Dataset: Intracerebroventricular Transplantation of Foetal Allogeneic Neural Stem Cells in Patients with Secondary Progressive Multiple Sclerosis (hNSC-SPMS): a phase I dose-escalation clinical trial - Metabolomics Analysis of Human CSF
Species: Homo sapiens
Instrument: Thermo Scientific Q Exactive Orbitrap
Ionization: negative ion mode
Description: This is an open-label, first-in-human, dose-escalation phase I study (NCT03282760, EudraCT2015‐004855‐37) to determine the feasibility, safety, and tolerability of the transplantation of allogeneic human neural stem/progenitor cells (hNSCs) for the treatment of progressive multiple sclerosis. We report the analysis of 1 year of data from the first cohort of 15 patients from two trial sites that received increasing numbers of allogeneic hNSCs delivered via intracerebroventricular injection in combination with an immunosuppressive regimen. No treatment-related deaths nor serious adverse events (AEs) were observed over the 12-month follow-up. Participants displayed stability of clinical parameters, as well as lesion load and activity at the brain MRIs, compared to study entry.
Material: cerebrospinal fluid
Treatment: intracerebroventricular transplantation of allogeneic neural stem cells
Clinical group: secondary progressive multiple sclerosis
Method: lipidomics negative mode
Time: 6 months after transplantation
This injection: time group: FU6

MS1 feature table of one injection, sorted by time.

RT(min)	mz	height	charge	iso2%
1.95	391.020	2.4e4	-	-
1.95	197.118	1.1e4	-	-
1.96	259.119	1.7e4	-	-
1.96	409.236	1.6e4	-	-
1.96	329.073	1.4e4	-	-
1.96	434.321	1.2e4	-	-
1.96	249.124	9.1e3	-	-
1.97	239.023	3.6e4	-	-
1.97	305.216	1.4e4	-	-
1.97	210.066	8.3e4	-	-
1.97	152.967	7.3e4	-	-
1.97	433.102	2.3e4	-	-
1.97	527.020	2.1e4	-	-
1.97	192.077	1.4e4	-	-
1.98	469.088	7.9e4	-	-
1.98	247.044	7.1e4	-	-
1.98	164.820	6.4e4	-	-
1.98	247.031	5.5e4	-	-
1.98	225.062	5.1e4	-	-
1.98	210.070	4.6e4	-	-
1.98	470.088	4.4e4	-	-
1.98	202.029	4.3e4	-	-
1.98	523.135	3.8e4	-	-
1.98	227.165	3.3e4	-	-
1.98	309.175	3.3e4	-	-
1.98	147.029	3.3e4	-	-
1.98	133.985	3.3e4	-	-
1.98	209.030	3.2e4	-	-
1.98	169.034	3.2e4	-	-
1.98	153.002	3.0e4	-	-
1.98	179.019	2.3e4	-	-
1.98	213.025	2.3e4	-	-
1.98	168.019	2.2e4	-	-
1.98	169.016	2.0e4	-	-
1.98	253.156	1.9e4	-	-
1.98	227.140	1.9e4	-	-
1.98	345.068	1.9e4	-	-
1.99	387.097	7.1e4	1	-
1.99	595.101	5.2e4	1	-
1.99	579.070	3.1e4	-	-
1.99	212.104	2.9e4	-	-
1.99	279.164	2.6e4	-	-
1.99	377.039	2.5e4	-	-
1.99	253.075	1.9e4	-	-
1.99	189.007	1.9e4	-	-
1.99	157.791	1.5e4	-	-
2.00	319.033	1.1e5	1	-
2.00	453.073	1.0e5	-	-
2.00	419.050	9.0e4	1	21
2.00	316.057	8.9e4	-	-
2.00	226.986	8.7e4	-	-
2.00	429.046	8.4e4	-	-
2.00	179.905	7.4e4	-	-
2.00	454.068	7.0e4	1	-
2.00	173.024	6.7e4	-	-
2.00	457.064	6.7e4	-	-
2.00	304.964	6.5e4	-	-
2.00	471.066	6.3e4	1	-
2.00	236.971	5.0e4	-	-
2.00	345.032	5.0e4	-	-
2.00	208.975	4.8e4	-	-
2.00	473.109	4.6e4	-	-
2.00	228.966	4.6e4	-	-
2.00	137.026	4.5e4	-	-
2.00	367.212	4.0e4	-	-
2.00	397.066	3.9e4	-	-
2.00	283.995	3.6e4	-	-
2.00	287.045	3.4e4	-	-
2.00	360.084	3.4e4	-	-
2.00	437.025	2.9e4	-	-
2.00	488.108	2.9e4	-	-
2.00	270.215	2.7e4	-	-
2.00	281.249	2.6e4	-	-
2.00	507.139	2.6e4	-	-
2.00	158.858	2.3e4	-	-
2.00	746.138	2.2e4	-	-
2.00	581.103	2.2e4	-	-
2.00	389.289	2.2e4	-	-
2.00	439.077	2.0e4	-	-
2.00	301.031	2.0e4	-	-
2.00	231.143	1.5e4	-	-
2.00	343.052	1.4e4	-	-
2.00	294.183	1.3e4	-	-
2.00	281.187	1.3e4	-	-
2.00	140.082	1.0e4	-	-
2.01	244.997	6.4e4	-	-
2.01	479.108	5.0e4	-	-
2.01	379.001	3.7e4	-	-
2.01	281.015	3.2e4	-	-
2.01	224.129	2.3e4	-	-
2.01	377.021	2.2e4	-	-
2.01	477.092	2.1e4	-	-
2.02	313.657	1.0e5	-	-
2.02	297.582	7.9e4	-	-
2.02	388.270	7.2e4	-	-
2.02	164.817	5.9e4	-	-
2.02	223.376	5.3e4	-	-
2.02	312.497	5.1e4	-	-
2.02	148.817	4.9e4	-	-
2.02	296.509	4.4e4	-	-
2.02	312.505	4.3e4	-	-
2.02	264.983	3.5e4	-	-
2.02	220.995	3.4e4	-	-
2.02	296.517	3.2e4	-	-
2.02	221.154	2.2e4	-	-
2.02	222.683	2.0e4	-	-
2.02	171.019	1.8e4	-	-
2.02	451.023	1.7e4	-	-
2.02	351.052	1.6e4	-	-
2.02	329.021	1.6e4	-	-
2.02	225.185	1.4e4	-	-
2.02	287.994	1.3e4	-	-
2.02	322.177	1.3e4	-	-
2.02	229.144	1.1e4	-	-
2.03	206.163	3.6e4	-	-
2.03	353.200	2.1e4	-	-
2.04	225.160	2.2e4	-	-
2.04	227.107	1.7e4	-	-
2.04	162.893	1.3e4	-	-
2.05	233.154	9.5e4	1	-
2.05	298.247	2.1e4	-	-
2.05	299.007	2.0e4	-	-
2.05	150.055	1.7e4	-	-
2.05	363.221	1.7e4	-	-
2.05	180.077	1.5e4	-	-
2.05	701.333	1.4e4	-	-
2.05	196.108	1.4e4	-	-
2.05	216.114	1.3e4	-	-
2.05	211.133	1.2e4	-	-
2.06	291.200	6.8e4	1	-
2.06	162.066	1.6e4	-	-
2.06	156.102	1.5e4	-	-
2.06	131.060	1.4e4	-	-
2.06	182.118	1.2e4	-	-
2.06	397.226	1.4e4	-	-
2.06	478.253	1.4e4	-	-
2.06	283.192	1.2e4	-	-
2.07	329.073	2.9e4	-	-
2.07	195.014	1.4e4	-	-
2.07	264.135	1.4e4	-	-
2.07	188.010	1.3e4	-	-
2.07	525.041	1.3e4	-	-
2.07	524.136	1.2e4	-	-
2.07	310.178	1.1e4	-	-
2.07	187.097	1.1e4	-	-
2.08	247.170	1.6e4	-	-
2.08	238.990	1.5e4	-	-
2.08	157.061	1.5e4	-	-
2.08	203.093	1.4e4	-	-
2.08	245.151	1.0e4	-	-
2.09	421.227	3.3e4	-	-
2.09	388.155	3.0e4	-	-
2.09	315.022	2.6e4	-	-
2.09	270.146	2.2e4	-	-
2.09	239.201	1.9e4	-	-
2.09	223.108	1.8e4	-	-
2.09	132.044	1.5e4	-	-
2.09	250.145	1.4e4	-	-
2.09	272.151	1.3e4	-	-
2.09	275.151	1.2e4	-	-
2.09	126.055	9.9e3	-	-
2.09	247.120	9.3e3	-	-
2.09	185.092	1.7e4	-	-
2.09	142.086	1.1e4	-	-
2.09	202.108	1.1e4	-	-
2.09	235.979	1.1e4	-	-
2.10	177.066	1.6e4	-	-
2.10	250.120	1.6e4	-	-
2.10	182.093	1.5e4	-	-
2.10	263.140	1.2e4	-	-
2.11	335.190	3.4e4	-	-
2.11	554.346	3.0e4	-	-
2.11	295.228	1.4e4	-	-
2.11	238.892	1.3e4	-	-
2.11	259.119	3.0e4	-	-
2.11	240.160	9.6e3	-	-
2.11	254.151	9.2e3	-	-
2.12	473.283	1.8e4	-	-
2.12	344.039	1.3e4	-	-
2.12	270.252	1.1e4	-	-
2.13	243.953	1.2e4	-	-
2.13	183.102	1.1e4	-	-
2.13	389.290	1.1e4	-	-
2.13	490.999	1.1e4	-	-
2.14	327.094	3.2e4	-	-
2.14	311.063	2.3e4	-	-
2.14	503.030	1.2e4	-	-
2.14	169.061	1.0e4	-	-
2.14	289.167	8.8e3	-	-
2.14	293.180	5.5e4	-	-
2.14	299.007	1.7e4	-	-
2.14	206.129	1.0e4	-	-
2.15	600.110	2.4e4	-	-
2.15	530.049	1.8e4	-	-
2.16	202.029	4.9e4	-	-
2.16	580.362	2.1e4	-	-
2.16	198.077	8.9e3	-	-
2.16	526.041	8.1e3	-	-
2.16	182.118	1.3e4	-	-
2.16	390.312	1.2e4	-	-
2.17	635.037	4.7e4	1	63
2.17	662.056	4.3e4	-	-
2.17	229.109	1.6e4	-	-
2.17	246.125	1.5e4	-	-
2.18	331.053	7.4e4	-	-
2.18	439.068	5.6e4	-	-
2.18	226.144	3.8e4	-	-
2.18	441.066	3.2e4	-	-
2.18	511.007	2.2e4	-	-
2.18	638.034	2.0e4	-	-
2.18	194.118	1.6e4	-	-
2.19	140.071	8.2e4	-	-
2.19	305.216	3.7e4	-	-
2.19	437.267	2.2e4	-	-
2.19	154.097	2.0e4	-	-
2.19	251.140	1.9e4	-	-
2.19	173.117	1.9e4	-	-
2.19	136.972	1.9e4	-	-
2.19	257.151	1.4e4	-	-
2.19	225.186	1.3e4	-	-
2.19	219.007	1.2e4	-	-
2.21	464.059	2.9e4	-	-
2.22	508.121	8.7e4	-	-
2.22	206.996	7.2e4	-	-
2.22	527.020	6.3e4	-	-
2.22	509.118	6.2e4	-	-
2.22	261.042	6.1e4	-	-
2.22	243.036	5.4e4	-	-
2.22	594.123	4.7e4	-	-
2.22	455.049	3.8e4	-	-
2.22	379.001	3.4e4	-	-
2.22	232.924	3.2e4	-	-
2.22	143.107	3.1e4	-	-
2.22	203.029	3.0e4	-	-
2.22	154.050	2.4e4	-	-
2.22	147.055	2.4e4	-	-
2.23	595.100	1.1e5	1	-
2.23	222.932	1.1e5	-	-
2.23	228.966	9.9e4	-	-
2.23	335.572	8.9e4	-	-
2.23	221.049	8.7e4	-	-
2.23	321.063	7.0e4	-	-
2.23	361.081	5.1e4	-	-
2.23	464.096	4.9e4	-	-
2.23	501.069	4.2e4	-	-
2.23	299.050	4.1e4	-	-
2.23	388.061	4.0e4	-	-
2.23	192.980	3.2e4	-	-
2.23	298.247	2.8e4	-	-
2.24	463.095	8.7e4	-	-
2.24	436.206	6.1e4	-	-
2.24	242.038	5.7e4	-	-
2.24	284.974	5.1e4	-	-
2.24	526.090	4.2e4	-	-
2.24	501.087	4.0e4	-	-
2.24	224.670	3.7e4	-	-
2.24	224.675	3.4e4	-	-
2.24	432.033	1.1e5	-	-
2.24	433.029	9.1e4	-	-
2.24	238.677	6.8e4	-	-
2.24	302.006	5.9e4	-	-
2.24	299.259	5.6e4	-	-
2.24	313.658	3.8e4	-	-
2.24	389.279	2.6e4	-	-
2.25	297.244	9.7e4	-	-
2.25	465.093	4.5e4	-	-
2.25	141.066	2.8e4	-	-
2.25	312.498	2.5e4	-	-
2.26	238.671	1.1e5	-	-
2.26	279.233	7.5e4	-	-
2.26	279.172	2.7e4	-	-
2.27	211.145	4.2e4	-	-
2.27	493.124	4.1e4	-	-
2.27	184.097	4.0e4	-	-
2.27	490.999	2.8e4	-	-
2.27	164.071	2.7e4	-	-
2.27	434.320	4.3e4	-	-
2.27	303.003	3.9e4	-	-
2.27	248.141	3.8e4	-	-
2.27	377.021	2.8e4	-	-
2.27	301.041	2.5e4	-	-
2.27	168.066	1.8e4	-	-
2.27	278.151	1.8e4	-	-
2.28	391.020	8.4e4	-	-
2.28	432.305	6.2e4	-	-
2.28	179.056	3.4e4	-	-
2.28	203.028	2.9e4	-	-
2.29	493.070	1.0e5	1	-
2.29	509.082	6.7e4	-	-
2.29	433.102	5.6e4	-	-
2.29	171.102	5.1e4	-	-
2.29	340.203	5.1e4	-	-
2.29	151.987	4.8e4	-	-
2.29	155.081	3.1e4	-	-
2.29	169.016	2.4e4	-	-
2.29	201.062	2.2e4	-	-
2.29	156.980	2.0e4	-	-
2.30	193.035	9.8e4	-	-
2.30	207.087	7.5e4	-	-
2.30	450.062	6.8e4	-	-
2.30	523.135	5.7e4	-	-
2.30	377.039	5.0e4	-	-
2.30	153.002	4.7e4	-	-
2.30	136.972	2.7e4	-	-
2.31	247.031	8.2e4	-	-
2.31	179.019	7.8e4	-	-
2.31	211.046	6.4e4	-	-
2.31	133.985	6.0e4	-	-
2.31	135.047	5.1e4	-	-
2.31	195.014	4.1e4	-	-
2.31	199.133	4.0e4	-	-
2.31	168.019	3.1e4	-	-
2.32	225.061	1.0e5	-	-
2.32	169.034	7.5e4	-	-
2.32	147.029	7.2e4	-	-
2.32	225.124	3.9e4	-	-
2.32	242.221	3.8e4	-	-
2.32	213.025	3.4e4	-	-
2.32	291.200	2.6e4	-	-
2.32	135.055	1.9e4	-	-
2.32	579.070	8.0e4	1	-
2.32	655.068	4.3e4	-	-
2.32	465.093	3.9e4	-	-
2.32	225.378	3.5e4	-	-
2.32	282.986	3.4e4	-	-
2.32	152.985	3.1e4	-	-
2.32	266.962	2.8e4	-	-
2.32	165.816	2.0e4	-	-
2.34	164.820	9.3e4	-	-
2.34	148.820	8.5e4	-	-
2.34	208.975	8.5e4	-	-
2.34	479.108	7.9e4	-	-
2.34	454.069	7.4e4	-	-
2.34	359.048	6.8e4	-	-
2.34	283.995	6.3e4	-	-
2.34	473.109	5.4e4	-	-
2.34	388.862	4.7e4	-	-
2.34	565.018	4.4e4	-	-
2.34	219.113	4.3e4	-	-
2.35	471.066	1.0e5	-	-
2.35	244.997	8.6e4	-	-
2.35	582.050	8.6e4	1	-
2.35	274.972	7.0e4	-	-
2.35	345.032	6.8e4	-	-
2.35	507.139	6.6e4	-	-
2.35	488.108	5.7e4	-	-
2.35	287.045	5.6e4	-	-
2.35	821.116	5.6e4	-	-
2.35	154.946	5.3e4	-	-
2.35	493.124	4.8e4	-	-
2.35	527.020	3.7e4	-	-
2.35	364.985	3.4e4	-	-
2.35	151.050	3.0e4	-	-
2.35	186.113	2.9e4	-	-
2.35	158.081	2.6e4	-	-
2.35	235.145	2.0e4	-	-
2.36	604.087	7.4e4	-	-
2.36	418.959	7.1e4	-	-
2.36	517.030	4.7e4	-	-
2.36	613.076	4.3e4	-	-
2.36	284.992	3.6e4	-	-
2.36	431.088	3.5e4	-	-
2.36	214.144	3.0e4	-	-
2.36	227.986	2.5e4	-	-
2.36	284.162	2.3e4	-	-
2.36	623.126	6.7e4	-	-
2.36	286.166	4.6e4	-	-
2.36	582.105	3.6e4	-	-
2.36	477.093	3.5e4	-	-
2.37	236.140	4.4e4	-	-
2.37	185.118	4.2e4	-	-
2.37	226.144	3.9e4	-	-
2.37	397.245	3.5e4	-	-
2.38	259.119	3.8e4	-	-
2.38	327.094	3.6e4	-	-
2.38	234.125	2.8e4	-	-
2.38	188.082	2.3e4	-	-
2.38	161.071	2.1e4	-	-
2.39	371.120	7.0e4	-	-
2.39	180.102	4.2e4	-	-
2.41	224.379	9.0e4	-	-
2.41	358.993	5.6e4	-	-
2.42	598.130	9.4e4	-	-
2.42	221.129	5.4e4	-	-
2.42	685.115	4.6e4	-	-
2.42	316.058	4.3e4	-	-
2.42	203.029	3.8e4	-	-
2.43	317.072	1.0e5	-	-
2.43	396.069	1.0e5	-	-
2.43	159.946	7.4e4	-	-
2.43	179.905	7.0e4	-	-
2.43	397.066	7.0e4	-	-
2.43	599.131	6.3e4	-	-
2.43	430.688	4.8e4	-	-
2.43	141.066	4.1e4	-	-
2.43	317.055	4.1e4	-	-
2.43	166.098	2.8e4	-	-
2.44	243.035	6.9e4	-	-
2.44	390.312	4.1e4	-	-
2.44	277.184	3.6e4	-	-
